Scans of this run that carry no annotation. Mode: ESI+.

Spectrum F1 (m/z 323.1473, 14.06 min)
323.1473 100
321.2085 20
321.1751 28
321.1332 21
305.1474 6
282.0805 14
281.0834 61
243.8904 12
241.0486 10
237.1154 14
235.0996 9
225.0800 9
185.1298 6
185.0540 7
182.0573 7
163.0773 8
153.9935 6
111.0050 6

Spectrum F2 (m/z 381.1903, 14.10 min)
381.1951 100
379.2447 16
379.1752 42
379.1420 20
313.1482 81
251.1277 22
251.0889 14
249.1108 15
237.1198 15
225.1179 20
197.0849 13
195.0966 31
193.0797 16
191.1434 24
181.0558 16
167.0318 14
153.0556 26
107.0740 14

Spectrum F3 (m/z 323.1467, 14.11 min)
323.1485 100
321.1772 23
321.1307 15
321.0424 9
299.0916 7
281.0782 22
267.1177 7
263.1751 8
241.0493 13
235.0909 8
234.0861 8
226.0651 9
223.0888 7
215.8846 10
195.0972 8
193.0837 41
137.0568 10
111.0062 11

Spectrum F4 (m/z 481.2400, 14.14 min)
481.2372 100
479.2578 24
479.2178 35
479.1833 20
451.8226 17
348.2628 14
325.1651 14
295.1596 24
281.1064 17
265.0988 20
253.1445 19
251.1314 35
251.0683 17
237.1123 51
179.1074 21
177.0874 17
166.0630 16
123.0415 16

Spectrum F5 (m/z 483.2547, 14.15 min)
483.2581 100
481.2467 77
481.2125 55
451.8247 15
351.1627 19
293.1388 22
251.1283 18
237.1117 19
223.0841 13
219.1077 14
205.1174 18
195.1064 13
193.0862 26
181.0835 23
163.0732 16
157.0818 13
137.0550 25
123.0814 15

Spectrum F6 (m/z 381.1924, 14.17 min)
379.2289 41
379.1706 35
319.2215 32
314.1434 23
313.1449 100
279.1975 24
271.0939 47
257.0878 35
251.1266 25
245.0718 26
223.0958 31
209.0793 38
203.0344 40
193.0831 29
179.1090 37
169.0501 33
137.0542 56
83.0100 24

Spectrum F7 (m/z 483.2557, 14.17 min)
483.2539 76
481.2748 56
481.2389 100
457.7381 14
441.8388 15
440.3325 13
393.2362 17
377.2530 15
351.1771 35
323.9747 13
323.1859 14
322.9131 14
237.1089 38
195.1037 21
183.1436 14
151.0720 16
137.1317 13
123.0387 13

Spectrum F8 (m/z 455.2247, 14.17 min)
455.2224 100
453.2112 38
325.1567 12
323.1446 17
307.1543 12
295.1653 16
281.1290 14
271.1183 13
265.1368 14
227.0898 13
225.0693 17
211.0979 18
210.1176 12
209.0770 30
193.1294 12
193.0841 13
137.0580 21
123.0399 39

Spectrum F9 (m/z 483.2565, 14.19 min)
483.2546 100
481.2564 48
481.2005 35
480.2296 17
440.3098 21
323.1391 15
295.1480 17
269.1341 19
239.0906 19
237.1120 35
211.0981 23
181.0872 18
179.0712 20
166.1606 17
123.0395 48
123.0092 20
121.0627 20
109.1041 27

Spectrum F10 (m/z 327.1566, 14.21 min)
327.1595 100
325.1408 9
311.1296 10
297.1163 26
285.1160 16
271.0955 27
245.8761 7
241.0533 6
239.0727 24
227.0659 6
203.0342 6
195.0980 6
183.0783 10
171.0779 7
165.0508 5
137.0568 6
123.0436 7
121.0660 8

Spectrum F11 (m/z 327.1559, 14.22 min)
327.1600 100
325.1680 13
297.1139 15
286.1146 7
285.1169 15
271.0966 26
259.1018 8
253.0946 9
241.0521 14
240.0727 8
239.0658 24
213.0581 12
203.0353 9
197.0774 11
183.0816 7
137.0553 8
125.0247 8
123.0395 9

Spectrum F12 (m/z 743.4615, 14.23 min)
743.4625 100
741.5919 5
740.7045 5
740.6264 5
740.4155 6
671.4546 5
617.4530 11
487.2179 6
437.2047 5
389.1107 6
385.1804 6
314.8409 5
297.1282 5
209.0797 8
148.9968 39
130.0750 5
123.0430 7
83.0873 5

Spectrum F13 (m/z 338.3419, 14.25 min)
338.3440 100
321.3178 49
321.2796 22
305.2094 24
296.1595 22
277.1481 28
243.0643 23
221.1184 34
210.0838 25
209.0909 26
193.0763 24
178.1024 26
137.1305 28
137.0934 25
137.0602 32
114.0902 25
97.1059 26
95.0838 38

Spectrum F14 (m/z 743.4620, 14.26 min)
743.4706 100
741.6385 12
741.5099 12
741.3757 25
740.6317 10
579.3044 10
385.1897 12
331.1823 11
283.0770 9
253.1013 15
251.0898 9
217.1248 9
209.0803 12
207.1006 10
183.0596 12
176.0808 10
148.9959 42
123.0393 19

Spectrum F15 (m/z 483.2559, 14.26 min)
483.2523 75
481.3407 14
481.2721 51
481.2392 100
441.3065 17
408.2551 13
295.1464 13
293.1706 19
282.1368 15
279.1640 27
267.1171 16
251.1201 19
249.1202 18
193.1419 13
192.0785 14
180.0744 13
123.0434 29
95.0873 16

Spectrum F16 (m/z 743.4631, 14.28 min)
743.4613 100
741.5995 7
741.3687 8
740.6876 9
740.3536 9
617.4551 23
595.4612 11
487.2462 9
483.2575 18
475.3394 7
465.2375 19
369.1900 9
278.2937 7
267.0983 8
167.0105 8
149.0893 7
149.0002 32
137.0590 16

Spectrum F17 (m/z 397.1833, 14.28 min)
397.1865 100
395.2542 32
395.2060 77
395.1689 43
379.3143 27
335.1437 22
283.1198 32
275.1788 19
267.1443 17
265.1039 21
211.0946 33
207.0956 26
205.1203 17
197.0834 22
163.0729 32
137.0562 22
125.0253 17
123.0391 41

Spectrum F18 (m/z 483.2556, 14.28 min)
483.2541 89
481.2503 100
452.8243 15
423.2165 18
296.1584 16
295.1517 16
285.1335 16
277.1081 21
267.1270 35
265.1422 18
261.2585 17
237.1077 20
223.0948 24
209.0788 21
196.9335 17
195.0983 15
123.0418 18
94.0397 16

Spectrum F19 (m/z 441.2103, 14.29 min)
441.2098 100
439.2302 37
408.1244 10
403.1958 13
371.8331 11
355.1374 9
313.1752 8
311.1433 42
267.1185 10
237.1173 13
224.0958 10
223.0971 11
209.1106 14
197.0772 13
181.0849 18
179.0669 11
137.0602 12
123.0430 38

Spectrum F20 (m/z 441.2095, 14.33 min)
441.2104 100
439.3546 9
439.2300 35
439.1965 41
381.1948 9
311.1458 9
309.1333 10
267.1167 12
255.1188 19
253.1469 16
237.1099 21
209.0759 9
196.1188 10
193.0851 9
181.0813 16
179.0702 12
177.0902 17
123.0418 25

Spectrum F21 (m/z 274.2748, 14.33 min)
274.2757 100
258.0106 3
257.2584 3
256.2481 4
256.1310 4
255.2497 2
245.0966 3
237.1142 4
233.8534 4
228.2295 3
225.0862 3
215.0278 3
202.0839 3
200.0653 4
161.0931 3
120.0907 3
107.9652 4
106.0830 5

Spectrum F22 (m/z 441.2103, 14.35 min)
441.2135 91
439.2349 100
439.2019 15
351.2264 11
293.1375 11
253.0971 17
251.0918 13
235.1333 12
209.0832 11
195.1027 18
195.0614 16
193.0809 13
181.0855 12
179.0721 16
177.0720 11
137.0595 14
123.0429 38
121.0628 13

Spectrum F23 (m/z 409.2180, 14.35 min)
407.2832 38
407.2090 100
407.1768 38
344.2386 16
337.1364 19
319.1801 16
298.2278 18
264.1809 20
241.0825 19
221.1272 34
206.1332 16
195.0970 18
181.0839 15
181.0421 19
175.0758 19
163.0725 15
123.0409 51
121.0626 16

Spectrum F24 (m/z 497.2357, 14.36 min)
497.2295 100
495.5734 26
495.2616 50
494.2751 22
489.8097 29
471.7940 21
367.2029 23
343.8234 21
279.1585 43
266.0851 28
204.1076 20
201.1221 20
196.9021 20
193.0851 50
181.0845 25
153.0884 19
137.0568 36
123.0399 46

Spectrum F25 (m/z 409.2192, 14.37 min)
409.2238 100
407.2490 33
407.2080 54
407.1791 31
361.2040 15
360.3244 14
351.1780 15
347.2115 23
343.3005 13
303.2015 14
293.1357 21
281.1503 17
237.1137 16
235.1306 14
193.0764 24
179.0635 21
123.0403 13
78.9774 12

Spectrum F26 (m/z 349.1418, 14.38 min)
349.1465 100
347.2582 22
347.1810 14
347.1350 12
331.1504 5
311.3145 4
295.1512 4
293.1322 10
291.1165 4
289.1397 5
281.0983 5
249.1452 4
183.0678 6
181.0834 6
166.0926 4
160.9574 5
123.0419 7
117.0286 4

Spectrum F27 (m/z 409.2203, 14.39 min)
409.2181 100
407.2960 16
407.2096 41
388.9756 16
351.1742 25
349.1989 38
347.1886 13
300.1300 13
293.1476 18
283.1136 13
256.1138 13
253.1372 14
249.1480 22
236.0522 15
223.0961 13
193.0824 21
156.0136 14
123.0434 62

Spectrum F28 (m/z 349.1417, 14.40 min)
349.1435 100
347.2570 5
347.2243 6
347.1791 10
302.7363 4
301.1264 3
293.1718 3
293.1382 6
291.1517 3
289.1427 6
273.1100 3
263.1250 5
237.1476 4
237.1090 5
236.1329 4
231.1022 3
149.1223 3
93.0271 3

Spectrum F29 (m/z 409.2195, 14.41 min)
409.2166 86
407.3394 23
407.2771 27
407.2411 40
407.2027 100
349.3051 18
349.1923 19
335.1181 16
291.1620 17
239.1004 20
237.1065 17
223.0942 28
221.1160 33
207.0979 18
205.0841 21
195.0964 17
177.0905 16
137.0575 31

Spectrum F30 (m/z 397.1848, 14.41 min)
397.1836 100
395.2018 54
395.1688 71
325.1334 19
309.1310 16
279.1221 18
252.1391 18
249.1176 16
237.1070 30
227.1357 21
211.1068 16
209.0784 38
205.0709 16
191.1441 18
181.0509 19
166.0507 19
127.0738 18
123.0447 40

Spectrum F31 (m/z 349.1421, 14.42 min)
349.1449 100
347.2177 8
347.1866 9
347.1439 6
282.1454 3
249.1521 4
246.1190 3
237.1477 4
235.0940 3
211.0913 5
209.0901 4
193.0899 4
193.0565 4
179.1085 4
178.0695 4
124.0461 4
97.0634 3
90.9730 5

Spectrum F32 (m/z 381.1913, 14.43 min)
381.1858 100
379.1765 48
319.2278 19
314.1436 26
313.1465 45
311.1446 14
255.1196 16
249.1130 12
237.1111 21
233.1453 12
209.0793 29
204.0418 12
197.0741 12
196.0752 18
193.0818 19
165.0556 15
137.0632 19
123.0417 36

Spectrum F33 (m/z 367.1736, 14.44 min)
367.1751 100
365.1967 33
365.1547 37
365.0981 10
307.1569 10
275.1319 8
265.1521 8
263.1222 10
239.1201 10
237.1090 33
205.0826 11
179.0675 9
163.0749 13
137.0573 48
123.0404 25
121.0637 10
109.1028 7
81.0311 16

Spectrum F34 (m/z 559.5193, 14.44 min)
559.5175 100
557.4770 3
557.4353 5
557.3582 3
557.2888 18
557.2495 8
489.3257 3
488.2509 3
446.3469 3
353.2018 5
312.2692 4
285.9935 3
269.1396 3
253.1046 3
195.1016 5
167.0282 4
123.0406 7
80.9467 7

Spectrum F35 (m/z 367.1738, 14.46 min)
367.1768 100
365.1939 47
365.1678 43
365.1364 25
293.1326 18
291.2005 23
261.1122 17
251.1667 20
237.1111 76
235.0932 19
197.0781 23
195.0970 28
194.0866 23
181.0858 43
164.0791 30
151.0360 16
137.0587 52
123.0403 72

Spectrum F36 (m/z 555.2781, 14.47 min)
555.2761 100
553.4415 53
553.2993 85
553.2390 80
552.6341 42
552.5464 46
551.6349 71
514.9802 38
404.9591 43
351.1736 39
307.1515 47
279.1259 63
251.0850 36
239.1362 42
211.1879 47
181.0575 32
123.0372 41
121.0630 51

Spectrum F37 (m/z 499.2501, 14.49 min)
499.2537 100
497.2507 46
429.1791 13
362.9335 14
279.2374 12
253.1109 10
226.9548 12
221.1147 17
166.0887 11
163.0743 20
158.9671 17
153.0590 10
149.0542 15
139.0643 13
137.0557 12
123.1119 10
123.0435 13
110.0946 10

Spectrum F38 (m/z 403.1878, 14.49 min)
401.2954 57
401.2144 100
401.1784 58
373.9484 27
366.1255 31
365.1573 31
361.1858 26
349.1416 44
335.1211 81
334.1205 53
309.0689 29
255.1237 31
154.0231 26
124.0369 26
123.0820 51
123.0423 99
97.0638 32
80.0219 59

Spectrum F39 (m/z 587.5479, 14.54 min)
587.5427 100
585.5679 8
585.5307 13
584.3303 6
545.5428 5
538.8694 7
523.2477 7
312.1512 6
294.9542 6
265.0991 6
260.9450 5
244.8443 6
226.9531 17
223.0888 5
206.8898 6
183.0533 6
167.9134 8
134.0190 6

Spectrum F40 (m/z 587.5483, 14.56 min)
587.5541 100
455.1013 6
444.2456 6
362.3381 7
349.1325 7
345.2404 11
257.2715 7
237.1145 6
227.9555 7
216.9165 7
209.0695 8
193.0850 8
184.8911 9
182.0882 6
173.0563 6
158.9654 7
124.0848 6
90.9776 6

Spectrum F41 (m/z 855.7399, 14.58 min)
855.7355 70
853.5117 100
719.4526 20
668.9566 14
600.5102 18
593.7307 14
583.0106 14
514.8953 21
442.8695 13
434.8575 21
378.9125 20
310.9204 27
227.9542 14
226.9524 59
200.9531 30
174.9507 16
159.9636 16
121.1008 19

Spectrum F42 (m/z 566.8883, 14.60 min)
564.6049 7
499.0033 6
430.9243 19
381.2469 6
364.9423 6
362.9280 52
294.9393 20
251.1240 7
227.9534 17
226.9512 100
219.1430 9
207.0431 6
205.9881 6
195.0917 7
158.9654 66
156.9843 7
133.1017 8
90.9753 19

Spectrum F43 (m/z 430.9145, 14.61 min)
429.3073 7
428.3806 5
362.9269 5
361.1157 6
294.9435 6
277.1509 7
238.9592 5
237.0182 5
228.9517 5
227.9550 6
226.9519 100
226.9109 6
205.9902 6
184.9071 5
158.9672 24
122.0713 6
90.9768 25
90.9196 4

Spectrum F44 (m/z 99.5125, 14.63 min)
98.0051 29
97.0098 100
93.0007 7
89.0025 56
88.0045 98
79.9981 21
78.9974 7
76.9362 7

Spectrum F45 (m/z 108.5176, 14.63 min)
106.0149 11
98.0143 100
97.0102 14
96.0092 37
94.0129 11
93.0026 12
90.0004 13
87.9997 4
87.0035 38
77.9987 28

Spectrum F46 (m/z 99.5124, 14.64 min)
98.0070 39
97.0097 100
89.0019 24
88.0040 72
87.0046 5
79.9975 10
78.9995 9

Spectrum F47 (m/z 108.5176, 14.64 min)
106.0194 5
105.0155 8
99.9479 9
98.0140 100
97.0100 25
96.0096 83
95.0154 6
94.0119 10
88.0025 15
87.1126 5
87.0045 99
86.0078 25
85.0042 16
83.9974 10
81.9379 5
78.9996 6
77.9984 23
74.9963 7

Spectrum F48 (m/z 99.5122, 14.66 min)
98.0066 28
97.0095 100
96.0098 4
90.0020 3
89.0019 17
88.0038 63
87.0052 21
83.9968 6
79.9970 7
78.9992 19
77.9981 4

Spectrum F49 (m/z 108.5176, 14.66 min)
104.0154 4
99.9480 9
99.0135 4
98.0132 19
97.0095 8
96.0090 36
95.0117 10
88.0049 8
87.0037 100
86.0076 9
85.0071 5
82.9929 4
77.9989 27

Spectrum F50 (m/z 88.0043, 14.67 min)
88.0047 17
86.0118 33
82.9954 10
77.9993 100
77.8909 19

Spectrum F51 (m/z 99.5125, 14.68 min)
98.0077 61
97.0315 10
97.0091 100
96.0097 31
90.0073 6
89.0021 7
88.0036 48
87.0049 86
83.9979 7
82.9987 3
79.9971 4
79.0004 26
78.0004 18

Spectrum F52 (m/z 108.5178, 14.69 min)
99.9466 4
98.0139 10
96.0089 43
87.0042 100
86.0057 9
82.9961 6
77.9992 27

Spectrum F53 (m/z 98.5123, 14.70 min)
97.0101 40
96.1175 5
96.0100 52
95.8756 4
88.0038 29
87.0044 100
83.9992 5
82.9969 4
78.9990 22
77.9994 21

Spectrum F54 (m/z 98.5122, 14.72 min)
97.0085 11
96.0093 66
90.9468 4
88.0039 8
87.0045 100
82.9967 5
78.9990 7
77.9985 30

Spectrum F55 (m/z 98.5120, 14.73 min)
97.0091 12
96.0087 36
95.0113 5
88.0227 7
88.0047 5
87.0041 100
82.9969 7
79.0183 3
77.9981 15

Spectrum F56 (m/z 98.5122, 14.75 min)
97.0091 7
96.0094 68
88.0227 4
88.0066 9
87.0037 100
82.9972 11
77.9995 37

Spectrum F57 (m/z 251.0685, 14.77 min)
251.0704 100
224.9261 12
221.0523 13
214.9444 17
195.0669 22
195.0324 12
192.9216 14
192.0691 14
189.0489 12
175.0394 16
173.0404 13
172.0279 14
170.9807 12
168.9334 12
156.9847 14
137.0575 13
113.9969 14
84.9599 19

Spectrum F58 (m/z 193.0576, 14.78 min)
193.0563 11
185.0591 25
182.0516 16
179.0457 49
170.0411 100
169.9598 18
161.0350 65
156.0098 15
155.0828 21
152.9349 11
152.0282 11
143.0196 14
142.0767 14
135.0452 32
134.0218 24
133.0371 13
124.9598 12
82.9318 21

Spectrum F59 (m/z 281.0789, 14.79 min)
281.0818 100
273.1310 26
259.8922 36
250.7650 20
236.8780 35
225.1121 20
220.9150 22
213.8957 37
202.9002 20
198.9098 20
186.1469 22
175.0052 21
174.8993 26
169.9843 20
162.9891 21
97.0261 30
84.9607 35
84.0831 21

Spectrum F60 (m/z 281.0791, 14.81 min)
281.0819 100
272.0354 6
271.0958 6
270.1686 10
259.8930 7
242.8909 6
241.8829 9
233.9519 9
231.9155 9
225.1051 5
217.9544 7
217.0390 6
208.8818 6
207.1758 6
199.8673 5
161.0392 7
147.9712 7
115.1081 6

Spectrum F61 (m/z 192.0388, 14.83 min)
192.0397 100
190.0321 40
180.0454 52
175.0362 65
172.0293 60
171.0470 53
169.9474 51
168.0373 59
167.9619 57
161.0195 55
160.0171 69
150.9534 42
149.9505 95
135.0440 95
132.9248 58
128.9475 61
122.9665 45
115.0556 42

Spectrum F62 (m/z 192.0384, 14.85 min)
192.0392 76
188.9999 46
181.0701 45
168.9301 54
167.9505 56
167.8871 39
164.9883 82
154.9965 39
148.0752 45
141.9584 40
136.1133 43
135.0444 100
131.9714 40
128.9513 45
125.0044 36
118.9398 36
105.9612 35
84.9538 35

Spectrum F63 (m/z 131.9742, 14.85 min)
125.9589 47
122.0182 94
121.9661 76
118.9481 24
117.9342 30
116.9723 34
114.8883 32
113.9658 69
109.0159 54
108.9904 41
108.9132 21
104.0081 100
98.0020 31
90.9053 41
89.9402 51
86.0951 83
83.9969 28
80.9911 30

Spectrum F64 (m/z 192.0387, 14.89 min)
189.0525 46
186.0633 82
181.0301 90
176.0403 38
175.0408 51
172.0281 100
160.0138 67
149.9441 52
146.9626 70
141.9712 39
139.9593 49
133.9718 46
130.0239 37
128.9544 68
113.9625 54
109.9257 52
104.9610 36
78.9986 36

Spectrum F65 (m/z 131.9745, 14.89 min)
131.9756 38
128.9575 21
122.0205 46
121.9649 47
114.9544 26
104.0096 31
103.9565 26
99.0058 30
97.0062 37
93.0040 20
90.9785 39
89.9385 18
88.0127 26
87.9446 21
86.0978 100
85.0842 23
83.9958 19
75.9987 18

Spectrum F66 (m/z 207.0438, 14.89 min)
205.0462 14
203.0135 16
200.0445 26
196.0422 13
189.1114 14
189.0614 12
181.0125 19
177.9927 14
176.0433 15
170.0407 14
169.0208 13
163.0575 13
144.9780 16
144.0300 14
143.9969 14
125.9852 39
119.9691 12
84.9609 100

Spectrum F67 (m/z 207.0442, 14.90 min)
207.0436 59
203.9544 14
189.1161 14
177.0564 13
175.9737 16
157.0728 19
153.0314 13
149.0596 14
144.0541 14
143.9990 54
132.9586 15
128.9542 60
125.9872 57
118.9639 14
115.9546 14
104.9519 16
102.9724 16
84.9597 100

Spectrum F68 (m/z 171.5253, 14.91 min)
160.0154 54
151.0276 25
150.0172 61
148.9759 35
148.0194 43
147.9706 69
139.9884 43
132.0045 100
131.9282 42
131.0560 28
130.0089 33
128.9442 27
113.9647 62
97.9916 35
90.9028 65
89.9393 36
84.9578 95
78.9954 29

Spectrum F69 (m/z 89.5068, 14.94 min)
87.0042 100
86.0068 4
82.9963 7
77.9987 21

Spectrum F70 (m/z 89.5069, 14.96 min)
88.0043 8
87.0040 100
86.0067 7
85.0080 3
82.9963 6
81.9380 10
77.9992 43

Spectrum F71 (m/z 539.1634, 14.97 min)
507.4884 4
331.0524 5
299.0908 10
282.0816 16
281.0782 100

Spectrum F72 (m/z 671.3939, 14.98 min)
636.5362 4
611.0922 4
581.3386 4
512.0435 5
492.9472 5
441.1505 5
434.0586 5
407.0363 8
383.2067 4
350.1460 18
349.1404 100
346.2444 22
345.2383 43
345.1689 4
243.9237 4
243.1706 11
228.0749 4
213.0552 10

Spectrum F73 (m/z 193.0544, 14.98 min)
193.0578 53
191.0882 45
185.0612 51
183.0338 35
182.0508 35
172.0266 100
171.9585 29
170.9682 40
170.0423 60
164.0410 34
161.0372 90
152.0327 44
148.9903 60
139.0289 32
135.0466 34
128.9506 57
126.9617 31
107.0503 40

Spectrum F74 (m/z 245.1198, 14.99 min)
245.1171 71
243.1019 39
243.0639 28
229.0861 12
215.0706 6
202.0595 6
201.0567 32
190.0585 17
189.0555 100
187.0378 11
171.0453 8
159.0441 8
143.0494 6
131.0501 17
128.0625 12
115.0564 12
103.0552 18
77.0375 9

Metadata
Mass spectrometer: maXis 4G
Study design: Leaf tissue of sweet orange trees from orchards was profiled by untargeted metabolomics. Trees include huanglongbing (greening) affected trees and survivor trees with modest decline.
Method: maXis 4G LC-MS
Run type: blank
Title: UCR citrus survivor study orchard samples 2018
